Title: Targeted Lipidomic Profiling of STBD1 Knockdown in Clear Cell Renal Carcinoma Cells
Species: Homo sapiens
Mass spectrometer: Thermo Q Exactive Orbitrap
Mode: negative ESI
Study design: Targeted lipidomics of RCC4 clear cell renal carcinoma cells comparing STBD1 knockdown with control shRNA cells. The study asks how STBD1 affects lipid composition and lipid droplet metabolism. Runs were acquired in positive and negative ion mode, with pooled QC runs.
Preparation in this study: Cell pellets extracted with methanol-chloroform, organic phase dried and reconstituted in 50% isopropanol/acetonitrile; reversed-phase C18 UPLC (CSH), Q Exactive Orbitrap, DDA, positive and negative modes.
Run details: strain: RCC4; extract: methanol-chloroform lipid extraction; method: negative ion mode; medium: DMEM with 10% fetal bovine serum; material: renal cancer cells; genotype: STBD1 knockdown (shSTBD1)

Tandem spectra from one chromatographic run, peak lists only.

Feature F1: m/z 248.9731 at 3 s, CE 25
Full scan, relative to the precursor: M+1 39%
248.9194 1 / 248.9731 100 / 249.0159 1 / 249.0264 1

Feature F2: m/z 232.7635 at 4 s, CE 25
125.8720 2 / 132.8667 74 / 134.8643 100 / 142.8751 2 / 159.0654 1 / 171.8653 3 / 187.8599 2 / 232.7635 49

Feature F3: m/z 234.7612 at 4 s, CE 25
78.8814 1 / 81.0174 1 / 132.8668 17 / 134.8643 100 / 136.8618 43 / 144.8717 2 / 173.8623 2 / 234.7612 46

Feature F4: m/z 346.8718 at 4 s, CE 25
248.9731 100 / 257.9395 2 / 346.8717 24

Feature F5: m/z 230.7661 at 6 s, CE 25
125.8719 2 / 132.8668 100 / 182.8966 1 / 184.9499 1 / 230.7660 26

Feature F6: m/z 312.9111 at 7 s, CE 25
75.0070 4 / 96.9477 2 / 114.9350 100 / 178.1925 2 / 248.9730 85 / 248.9993 3 / 255.2346 3 / 312.9088 5

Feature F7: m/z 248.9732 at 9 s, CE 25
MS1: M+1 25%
248.9196 1 / 248.9731 100 / 249.0157 1 / 249.0268 1

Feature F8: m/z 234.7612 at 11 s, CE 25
132.8667 18 / 134.8643 100 / 136.8618 47 / 173.8627 1 / 189.8569 1 / 234.7611 53

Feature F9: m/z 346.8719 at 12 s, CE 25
248.9731 100 / 257.9395 2 / 346.8718 21

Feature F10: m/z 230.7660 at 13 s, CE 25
132.8668 100 / 184.9500 1 / 230.7660 31

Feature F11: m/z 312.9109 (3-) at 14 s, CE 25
75.0068 6 / 81.5117 3 / 91.7385 2 / 97.4763 3 / 114.9350 100 / 161.9343 3 / 227.4618 2 / 229.0875 2
247.6415 2 / 248.9731 84 / 268.9185 3 / 312.9099 9 / 322.0381 3 / 342.0335 3 / 521.2571 3 / 594.3795 3

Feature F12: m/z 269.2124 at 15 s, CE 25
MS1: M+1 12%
123.9446 8 / 269.2125 100

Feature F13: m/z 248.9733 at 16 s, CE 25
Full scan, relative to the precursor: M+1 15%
248.9194 1 / 248.9731 100 / 249.0157 1 / 249.0267 1

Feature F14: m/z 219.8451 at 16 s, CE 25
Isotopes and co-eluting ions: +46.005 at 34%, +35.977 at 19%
82.8951 2 / 121.0725 2 / 122.0347 5 / 129.8661 73 / 160.8410 36 / 161.8563 33 / 174.8638 3 / 219.8452 100

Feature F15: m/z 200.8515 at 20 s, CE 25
99.9244 100 / 139.1122 3

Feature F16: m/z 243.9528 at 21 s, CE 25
99.9241 16 / 100.9324 30 / 115.9195 100 / 116.9273 5 / 132.9219 7 / 134.8937 6 / 138.8905 4 / 158.9746 51
162.8386 12 / 183.8553 9 / 185.8638 18 / 199.8506 18 / 200.8502 58 / 201.8661 14 / 203.8750 7 / 215.8455 24
217.9013 12 / 225.7990 30

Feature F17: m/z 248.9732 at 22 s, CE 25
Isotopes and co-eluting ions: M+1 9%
248.9194 1 / 248.9731 100 / 249.0159 1 / 249.0267 1

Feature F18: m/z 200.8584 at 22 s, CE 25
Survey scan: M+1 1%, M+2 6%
99.9244 21 / 200.8585 100

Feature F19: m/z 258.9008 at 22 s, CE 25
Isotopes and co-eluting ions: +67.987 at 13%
99.9244 20 / 200.8584 100

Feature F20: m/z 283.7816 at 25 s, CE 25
105.1301 1 / 199.8502 13 / 262.7721 1 / 283.7815 100

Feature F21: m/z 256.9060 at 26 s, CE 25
97.9300 11 / 99.9245 9 / 99.9300 2 / 116.9269 6 / 190.9572 2 / 191.8797 1 / 198.8339 3 / 198.8638 100
210.9496 2 / 213.8189 7

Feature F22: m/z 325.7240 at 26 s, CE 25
166.8337 2 / 197.8568 6 / 199.8505 100 / 229.7930 2 / 237.7410 1 / 256.7553 1 / 325.7234 4

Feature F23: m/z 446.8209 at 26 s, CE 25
122.8918 8 / 141.9790 9 / 150.0319 8 / 199.8498 43 / 200.8509 100 / 328.7211 15

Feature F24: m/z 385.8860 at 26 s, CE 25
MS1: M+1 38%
136.8405 6 / 199.8507 100 / 267.7864 28 / 282.1587 5 / 299.7780 7

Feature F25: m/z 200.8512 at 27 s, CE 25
99.9244 100

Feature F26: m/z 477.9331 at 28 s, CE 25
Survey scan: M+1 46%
97.4779 29 / 134.6446 19 / 199.8510 100 / 377.0307 15

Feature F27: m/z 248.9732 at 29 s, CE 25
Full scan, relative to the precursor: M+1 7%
248.9192 1 / 248.9731 100 / 249.0263 1

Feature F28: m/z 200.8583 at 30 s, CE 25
99.9244 19 / 200.8586 100

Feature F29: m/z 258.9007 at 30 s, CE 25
99.9244 19 / 200.8584 100

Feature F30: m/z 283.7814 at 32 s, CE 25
101.1014 1 / 199.8508 13 / 266.8959 1 / 283.7815 100

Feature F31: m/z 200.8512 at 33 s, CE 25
99.9244 100

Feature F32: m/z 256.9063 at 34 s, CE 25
97.9300 9 / 99.9244 9 / 115.9198 1 / 116.9270 4 / 198.8342 3 / 198.8640 100 / 213.8183 8 / 239.1648 1

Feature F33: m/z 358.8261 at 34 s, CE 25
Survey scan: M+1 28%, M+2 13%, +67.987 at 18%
84.0542 1 / 100.9320 2 / 115.9195 2 / 199.8506 100 / 300.7849 2

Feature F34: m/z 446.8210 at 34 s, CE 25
199.8505 29 / 200.8506 100 / 202.8500 8 / 239.0090 8 / 252.2241 8 / 328.7231 13 / 332.9547 7

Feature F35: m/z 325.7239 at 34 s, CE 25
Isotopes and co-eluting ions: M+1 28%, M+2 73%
197.8563 6 / 199.8505 100 / 223.8293 1 / 325.7235 5

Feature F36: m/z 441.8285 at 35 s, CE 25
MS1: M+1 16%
197.8560 100 / 199.8505 68 / 251.2802 12 / 267.7210 10 / 300.2626 12 / 323.7289 19

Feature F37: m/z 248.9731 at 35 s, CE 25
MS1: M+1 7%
248.9192 1 / 248.9731 100 / 249.0157 1 / 249.0266 1

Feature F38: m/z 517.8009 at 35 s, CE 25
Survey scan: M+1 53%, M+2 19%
107.8533 22 / 109.0295 17 / 139.9425 17 / 179.0023 17 / 199.8509 100 / 200.8585 42 / 234.9908 21 / 299.7797 23
334.7024 20 / 367.1118 24

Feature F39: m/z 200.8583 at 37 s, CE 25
99.9244 20 / 200.8586 100

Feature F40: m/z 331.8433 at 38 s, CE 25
81.0722 9 / 99.9241 18 / 105.0384 8 / 166.2097 9 / 172.8709 9 / 227.7954 100 / 245.8058 29 / 271.9061 11
300.9230 11
